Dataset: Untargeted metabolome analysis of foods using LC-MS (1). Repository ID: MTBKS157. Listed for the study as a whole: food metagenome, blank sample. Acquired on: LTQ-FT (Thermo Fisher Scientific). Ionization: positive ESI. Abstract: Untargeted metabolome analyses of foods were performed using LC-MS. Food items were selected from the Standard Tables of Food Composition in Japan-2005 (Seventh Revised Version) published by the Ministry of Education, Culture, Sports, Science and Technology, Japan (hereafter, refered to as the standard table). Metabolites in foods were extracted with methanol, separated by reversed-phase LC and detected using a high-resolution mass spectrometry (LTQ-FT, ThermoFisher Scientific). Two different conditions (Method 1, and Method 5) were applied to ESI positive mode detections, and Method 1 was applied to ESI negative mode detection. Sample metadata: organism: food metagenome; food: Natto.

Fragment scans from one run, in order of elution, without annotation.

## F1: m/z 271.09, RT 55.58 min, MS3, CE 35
short, ≤ 15 %	83.276 121.310 132.044 145.919 150.001 153.986 168.976 173.102 181.041 187.218 225.091 226.184 244.838
medium, 15–50 %	145.100 148.912 216.204 244.213 254.117
tall, > 50 %	152.964 215.126 243.116 253.092

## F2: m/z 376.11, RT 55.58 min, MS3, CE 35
short, ≤ 15 %	304.252 329.977
medium, 15–50 %	214.079 232.034 340.176
tall, > 50 %	358.136

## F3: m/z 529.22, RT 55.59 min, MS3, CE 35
medium, 15–50 %	382.300 469.187 511.270
tall, > 50 %	501.337

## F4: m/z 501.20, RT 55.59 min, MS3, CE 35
short, ≤ 15 %	309.546 338.862 442.243
medium, 15–50 %	397.082
tall, > 50 %	337.017 382.136 484.096

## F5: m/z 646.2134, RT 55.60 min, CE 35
short, ≤ 15 %	215.128 232.047 314.124 330.166 341.217 359.221 377.182 379.142 380.183 397.201 592.046 611.256
medium, 15–50 %	214.055 272.182 313.150 340.101 358.108 376.115 610.149 628.213 629.235
tall, > 50 %	271.074

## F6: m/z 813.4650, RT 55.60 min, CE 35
short, ≤ 15 %	453.046 523.454 583.830 639.173 647.563 666.602 673.475 696.440 701.612 800.726
medium, 15–50 %	324.222 415.235 597.733 633.288 681.345 682.061 700.554 794.829 795.518
tall, > 50 %	439.371 457.282 615.319

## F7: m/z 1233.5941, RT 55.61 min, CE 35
short, ≤ 15 %	559.846 788.524 1062.642
medium, 15–50 %	633.692 652.619 668.939 685.379 699.094 857.394 902.316 1047.749 1136.644 1198.738
tall, > 50 %	846.824 922.655 954.515 1055.736 1216.696

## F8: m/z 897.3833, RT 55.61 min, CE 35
medium, 15–50 %	422.205 474.258 479.340 540.380 562.392 602.417 635.700 651.490 721.316 732.568 781.471 783.648 808.963 830.557 860.884 878.552
tall, > 50 %	633.691 766.603 782.927 814.995 869.385 886.289

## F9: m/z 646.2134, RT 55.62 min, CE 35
short, ≤ 15 %	215.172 360.155
medium, 15–50 %	216.174 232.114 314.207 315.236 340.314 341.228 342.197 358.148 359.153 376.338 377.170 378.059 516.464 629.650
tall, > 50 %	214.083 271.060 272.187 273.160 612.272 630.376

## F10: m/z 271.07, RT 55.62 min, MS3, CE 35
short, ≤ 15 %	145.030 147.174 150.193 165.069 187.116 216.152 225.174 244.237
medium, 15–50 %	149.068 159.052 253.230
tall, > 50 %	153.031 215.097 243.122

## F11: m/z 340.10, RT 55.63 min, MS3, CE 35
short, ≤ 15 %	167.979 194.061 195.798 294.012 322.264
medium, 15–50 %	186.116 312.082
tall, > 50 %	214.178

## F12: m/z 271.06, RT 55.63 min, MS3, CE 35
short, ≤ 15 %	144.714 150.069 203.043 224.896 227.150
medium, 15–50 %	149.000 158.881 187.180 216.097 243.124 244.198 253.153 254.155
tall, > 50 %	152.855 215.007

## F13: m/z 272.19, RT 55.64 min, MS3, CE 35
short, ≤ 15 %	132.916 154.207 182.136 255.007
medium, 15–50 %	143.133 148.975 149.972 155.046 215.101 244.232 245.085
tall, > 50 %	152.976 165.941 216.305 227.048

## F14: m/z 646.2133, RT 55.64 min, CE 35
short, ≤ 15 %	215.151 232.041 314.116 330.030 341.158 359.204 377.179 379.221 380.171 592.248 593.300
medium, 15–50 %	214.050 272.107 313.206 340.124 358.092 376.104 610.230 611.202 628.205 629.276
tall, > 50 %	271.102

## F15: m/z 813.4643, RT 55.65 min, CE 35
short, ≤ 15 %	455.203 471.212 479.488 512.003 579.566 633.263 663.742 666.382 674.926 681.394 738.405 765.930 795.716 801.243
medium, 15–50 %	421.362 597.380 682.539 746.693 789.245
tall, > 50 %	439.385 457.312 615.447

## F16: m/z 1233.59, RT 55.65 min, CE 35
medium, 15–50 %	417.863 730.025 808.358 827.632 874.275 876.453 889.603 902.677 981.274 1082.695 1101.800 1108.904 1167.546 1203.002 1215.432 1219.059
tall, > 50 %	624.087 722.446 984.405 1017.571 1121.634 1144.430

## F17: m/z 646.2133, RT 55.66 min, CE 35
short, ≤ 15 %	232.065 315.157 342.048 379.410 381.288
medium, 15–50 %	215.027 273.178 314.200 340.391 341.084 358.012 359.213 376.194 377.085 378.122 594.143 629.583
tall, > 50 %	214.024 270.998 272.042 612.205 630.227

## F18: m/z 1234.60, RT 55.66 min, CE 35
medium, 15–50 %	653.306 698.480 749.478 935.553 967.397 1005.869 1007.625 1104.193 1112.156 1174.153 1208.316
tall, > 50 %	885.401 903.818 954.741 988.233 1041.451 1065.350 1087.700 1103.029 1118.674 1141.326 1192.301

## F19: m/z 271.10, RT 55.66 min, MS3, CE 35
short, ≤ 15 %	147.068 154.294 158.801 196.958 209.166 216.236 227.297 244.209 254.156
medium, 15–50 %	144.815 149.035 186.906 225.033 253.007
tall, > 50 %	152.956 215.127 243.109

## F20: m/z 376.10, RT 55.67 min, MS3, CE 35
short, ≤ 15 %	304.210 322.136 357.631
medium, 15–50 %	232.093 330.022 340.164
tall, > 50 %	214.077 358.249

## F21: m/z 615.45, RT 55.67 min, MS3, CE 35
short, ≤ 15 %	263.212 285.114 379.442 419.194 421.191 449.535 568.672
medium, 15–50 %	393.545 447.320
tall, > 50 %	365.204 597.265

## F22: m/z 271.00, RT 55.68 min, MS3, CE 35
short, ≤ 15 %	187.190 225.267 253.974
medium, 15–50 %	148.800 159.063 215.070 216.246
tall, > 50 %	152.967 242.984

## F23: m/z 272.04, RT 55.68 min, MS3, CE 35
short, ≤ 15 %	88.987 150.036 153.160 154.057 159.091 174.047 175.105 186.913 198.240 210.563 244.956
medium, 15–50 %	146.175 148.236 188.279 216.071 254.180
tall, > 50 %	244.337

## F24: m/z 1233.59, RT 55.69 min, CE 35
medium, 15–50 %	453.467 629.604 686.311 706.953 890.599 904.306 905.706 945.432 949.330 965.162 1029.984 1043.512 1065.081 1214.247 1215.246
tall, > 50 %	599.446 849.338 1078.471 1176.353 1182.336 1183.891 1218.493

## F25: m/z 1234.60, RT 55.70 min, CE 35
short, ≤ 15 %	469.375 1065.339 1171.227
medium, 15–50 %	668.223 759.662 761.350 792.264 851.554 968.126 985.509 1022.464 1031.330 1092.424 1112.536 1163.698 1216.157
tall, > 50 %	590.204 653.491 975.601 1139.006 1193.560 1217.722

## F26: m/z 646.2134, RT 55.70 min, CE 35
short, ≤ 15 %	216.144 232.088 314.088 379.263
medium, 15–50 %	214.072 273.142 313.251 315.189 340.131 341.047 342.067 358.118 359.171 376.134 377.172 378.055 611.263 612.344 629.176
tall, > 50 %	271.061 272.133 630.264

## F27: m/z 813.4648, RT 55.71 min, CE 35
medium, 15–50 %	319.268 439.361 440.235 496.859 504.467 583.594 586.517 611.496 615.536 692.615 701.051 707.027 758.635 770.561 795.341 796.576
tall, > 50 %	457.534 682.292 695.478 696.671 708.381 738.467

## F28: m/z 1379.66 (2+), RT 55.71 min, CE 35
short, ≤ 15 %	1801.080 1965.153 1973.426 1976.857 1992.217
medium, 15–50 %	1867.613 1895.668 1921.563 1937.066 1942.973 1946.074 1952.555 1955.172 1958.577 1980.643 1988.283 1990.685 1995.868
tall, > 50 %	1960.524 1970.703 1978.086 1999.794

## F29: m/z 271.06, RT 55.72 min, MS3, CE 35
medium, 15–50 %	125.603 159.398 204.053
tall, > 50 %	152.849 253.192

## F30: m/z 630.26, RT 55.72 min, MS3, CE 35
short, ≤ 15 %	213.758 284.398 310.988 313.570 339.492 379.022 415.230 551.953 567.442 610.493
medium, 15–50 %	361.190 363.306 368.258 381.044 398.396 416.182 417.108 499.287 584.372 594.269
tall, > 50 %	602.146 612.163

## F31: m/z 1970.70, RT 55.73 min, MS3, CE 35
short, ≤ 15 %	1809.886 1839.449 1867.001 1868.760 1884.334 1920.447 1923.853 1932.278 1940.888 1949.760 1951.542 1962.393
medium, 15–50 %	1854.049 1869.588 1938.040 1943.969 1946.344 1967.872
tall, > 50 %	1909.816 1925.059 1947.825 1950.716

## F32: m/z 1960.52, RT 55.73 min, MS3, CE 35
short, ≤ 15 %	1849.281 1893.915 1897.100 1902.986 1936.421 1938.956 1939.896 1947.620 1948.455 1950.964 1951.887 1954.696
medium, 15–50 %	1894.997 1925.921 1958.557
tall, > 50 %	1916.501 1949.656 1956.327

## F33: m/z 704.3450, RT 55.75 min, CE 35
short, ≤ 15 %	244.993 295.158 397.156 573.310
medium, 15–50 %	442.178 539.262 686.331
tall, > 50 %	263.158 410.281

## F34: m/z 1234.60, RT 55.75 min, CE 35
short, ≤ 15 %	586.082 591.027 715.800 807.797 825.692 907.394 956.497 990.809 1051.668 1068.057 1115.273 1213.254
medium, 15–50 %	439.353 859.462 920.197 1085.523 1109.771 1119.615 1130.700 1181.326 1216.554
tall, > 50 %	1217.259

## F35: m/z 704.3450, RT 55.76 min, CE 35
short, ≤ 15 %	264.205 295.144 397.176 398.112 415.262 443.295 686.443 687.432
medium, 15–50 %	411.304 442.157 539.368
tall, > 50 %	263.119 410.267

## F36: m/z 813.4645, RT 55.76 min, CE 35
short, ≤ 15 %	570.232 579.629 738.355 750.597 770.339
medium, 15–50 %	421.347 440.415 458.330 597.414 598.145 633.108 647.348 649.472 683.303 699.402 767.051 795.579
tall, > 50 %	439.364 457.369 615.266 616.352 682.424

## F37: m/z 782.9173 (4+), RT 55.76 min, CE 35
short, ≤ 15 %	538.338 552.304 617.242 672.435 764.608 820.091 1066.841 1099.391 1859.807 1879.139 1921.657 1990.561 1998.717
medium, 15–50 %	651.249 972.822 1845.959 1858.785 1923.298 1946.339 1966.034 1992.222
tall, > 50 %	1995.422

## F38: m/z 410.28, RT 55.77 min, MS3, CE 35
short, ≤ 15 %	119.980 166.062 297.109 392.146
medium, 15–50 %	217.112
tall, > 50 %	245.023 263.234

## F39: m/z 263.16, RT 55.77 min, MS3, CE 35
medium, 15–50 %	217.083 245.186
tall, > 50 %	166.129

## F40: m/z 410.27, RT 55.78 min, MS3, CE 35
short, ≤ 15 %	119.973 166.044 392.340
medium, 15–50 %	217.128
tall, > 50 %	245.006 263.174

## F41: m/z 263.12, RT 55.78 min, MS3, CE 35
short, ≤ 15 %	119.582 169.863 235.115
medium, 15–50 %	166.109 245.152
tall, > 50 %	217.173

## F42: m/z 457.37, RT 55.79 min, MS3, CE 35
short, ≤ 15 %	139.035
medium, 15–50 %	367.539 387.443 421.460
tall, > 50 %	439.282

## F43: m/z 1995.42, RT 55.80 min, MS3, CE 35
short, ≤ 15 %	1798.718 1856.726 1886.778 1903.987 1912.017 1919.504 1922.528 1931.204 1947.226 1949.429 1957.773 1961.192 1972.411 1975.954 1976.865 1982.079 1986.594 1988.742
medium, 15–50 %	1911.103 1962.340 1978.746
tall, > 50 %	1930.042

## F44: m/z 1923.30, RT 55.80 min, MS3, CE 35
short, ≤ 15 %	1710.240 1794.804 1833.391 1872.814 1915.589 1919.118
medium, 15–50 %	1790.134 1825.823 1841.984 1846.784 1883.750 1886.802 1894.611 1895.338 1897.413 1903.947 1907.723 1909.566 1917.554
tall, > 50 %	1865.943 1880.453 1911.152

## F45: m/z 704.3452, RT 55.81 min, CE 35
short, ≤ 15 %	245.084 267.233 295.107 397.251 511.353 539.307 686.274
medium, 15–50 %	442.182
tall, > 50 %	263.107 410.284

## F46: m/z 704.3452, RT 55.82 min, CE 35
short, ≤ 15 %	245.120 264.241 295.039 397.156 443.311 539.300 686.334 687.326
medium, 15–50 %	411.339 442.164
tall, > 50 %	263.145 410.231

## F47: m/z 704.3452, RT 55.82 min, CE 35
short, ≤ 15 %	245.142 265.225 295.067 296.204 397.206 398.146 399.305 415.374 444.190 539.458 541.216 688.439
medium, 15–50 %	412.334 442.252 443.149 540.372 687.317
tall, > 50 %	263.090 264.150 410.222 411.238

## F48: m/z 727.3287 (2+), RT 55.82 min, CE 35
short, ≤ 15 %	446.307 561.326 622.563 628.417 639.514 646.137 647.908 677.906 711.830 819.741 842.626 848.533 875.336 881.294 925.424 953.917
medium, 15–50 %	595.523 709.569 834.356 910.908
tall, > 50 %	579.388 580.505

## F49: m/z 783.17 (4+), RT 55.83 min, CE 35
short, ≤ 15 %	538.453 552.126 617.482 764.487 1870.249 1871.582 1880.204 1908.182 1946.457 1981.416 1993.477
medium, 15–50 %	651.320 1918.179 1969.283 1971.801 1973.115 1974.941 1994.276
tall, > 50 %	1916.497 1964.889 1978.781 1990.476

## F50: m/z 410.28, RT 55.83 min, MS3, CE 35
short, ≤ 15 %	166.116 392.316
medium, 15–50 %	217.048
tall, > 50 %	245.076 263.191

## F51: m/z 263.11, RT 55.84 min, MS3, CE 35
short, ≤ 15 %	119.963 235.329 254.231
medium, 15–50 %	245.052
tall, > 50 %	166.039 217.178

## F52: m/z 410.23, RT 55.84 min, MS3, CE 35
short, ≤ 15 %	120.079 166.065 392.337
medium, 15–50 %	217.103
tall, > 50 %	245.100 263.221

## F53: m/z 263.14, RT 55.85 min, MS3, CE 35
short, ≤ 15 %	115.833 245.212
tall, > 50 %	166.111 217.107

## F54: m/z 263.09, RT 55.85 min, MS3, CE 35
medium, 15–50 %	166.223
tall, > 50 %	217.180 245.147

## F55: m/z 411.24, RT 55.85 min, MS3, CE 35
short, ≤ 15 %	120.013 202.132
medium, 15–50 %	165.979 217.928 263.203 393.235
tall, > 50 %	245.155 246.173 264.138

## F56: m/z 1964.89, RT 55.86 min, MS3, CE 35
short, ≤ 15 %	1749.695 1884.927 1924.104 1930.764 1947.546 1950.353 1955.335
medium, 15–50 %	1799.481 1835.297 1849.961 1909.552 1923.394 1928.283 1933.662 1945.442 1946.710 1954.280
tall, > 50 %	1813.122 1855.933 1870.693 1929.439 1934.914

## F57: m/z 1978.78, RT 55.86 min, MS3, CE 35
short, ≤ 15 %	1840.518 1856.440 1859.372 1912.546 1942.458 1953.396 1962.304
medium, 15–50 %	1805.387 1872.110 1905.170 1911.099 1917.703 1937.187 1954.494 1958.869 1966.920 1968.203 1969.794 1972.046
tall, > 50 %	1929.570 1961.244 1975.990

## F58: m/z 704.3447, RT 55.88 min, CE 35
short, ≤ 15 %	245.051 267.187 295.133 397.251 511.427 539.254 686.301
medium, 15–50 %	442.168
tall, > 50 %	263.193 410.274

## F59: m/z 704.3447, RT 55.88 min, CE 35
short, ≤ 15 %	245.022 264.223 295.048 397.216 443.152 539.245 540.261 686.339 687.415
medium, 15–50 %	411.315 442.203
tall, > 50 %	263.137 410.234

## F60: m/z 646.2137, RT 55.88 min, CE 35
short, ≤ 15 %	232.031 294.050 312.121 322.100 330.103 361.196 379.176 397.124 415.114 592.165 600.148
medium, 15–50 %	214.030 313.203 340.096 358.130 376.058 610.220 628.132
tall, > 50 %	271.064

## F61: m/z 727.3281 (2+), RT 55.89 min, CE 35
short, ≤ 15 %	464.226 465.221 482.128 561.421 596.577 612.942 696.896 709.121
medium, 15–50 %	580.501
tall, > 50 %	579.355

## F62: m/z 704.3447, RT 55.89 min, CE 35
short, ≤ 15 %	245.146 265.167 268.149 295.145 296.154 397.407 398.223 399.236 444.295 541.422 686.758 687.456 688.394
medium, 15–50 %	412.266 442.174 443.171 540.325
tall, > 50 %	263.099 264.129 410.321 411.249

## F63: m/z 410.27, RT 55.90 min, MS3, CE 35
short, ≤ 15 %	165.950 392.201
medium, 15–50 %	217.056
tall, > 50 %	245.023 263.214
